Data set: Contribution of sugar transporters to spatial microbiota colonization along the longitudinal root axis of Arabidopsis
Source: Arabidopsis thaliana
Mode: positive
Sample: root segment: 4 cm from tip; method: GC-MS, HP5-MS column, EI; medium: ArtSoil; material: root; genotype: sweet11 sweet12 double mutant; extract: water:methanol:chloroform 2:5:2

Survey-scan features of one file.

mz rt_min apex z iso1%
163.0 11.25 4.5e3 - -
334.1 11.25 4.3e3 1 30
70.0 11.25 4.0e3 - -
142.0 11.25 3.8e3 - -
132.0 11.25 3.6e3 - -
172.0 11.25 3.4e3 - -
115.0 11.25 2.8e3 - -
349.1 11.25 2.6e3 1 35
244.0 11.25 2.1e3 - -
160.0 11.25 2.0e3 - -
116.0 11.25 1.9e3 - -
205.0 11.25 1.7e3 - -
144.0 11.25 1.7e3 - -
293.1 11.25 1.6e3 - -
292.1 11.25 4.7e3 - -
103.0 11.25 3.0e3 - -
190.1 11.25 2.9e3 - -
245.0 11.25 2.8e3 - -
118.0 11.25 1.9e3 - -
118.9 11.25 1.9e3 - -
99.0 11.25 1.8e3 - -
133.0 11.25 8.7e3 - -
98.0 11.25 1.6e3 - -
71.0 11.26 1.8e3 - -
86.0 11.26 2.2e3 - -
72.1 11.27 5.5e3 - -
228.1 11.27 2.3e3 - -
141.0 11.27 2.0e3 - -
121.5 11.27 6.5e3 - -
140.0 11.27 5.7e3 - -
214.0 11.27 3.1e3 - -
154.0 11.27 3.1e3 - -
112.0 11.27 2.3e3 - -
61.0 11.27 2.1e3 - -
273.1 11.27 2.1e3 - -
67.0 11.27 2.0e3 - -
170.0 11.27 1.5e3 - -
85.0 11.28 3.2e3 - -
159.0 11.28 2.4e3 - -
237.1 11.28 1.8e3 - -
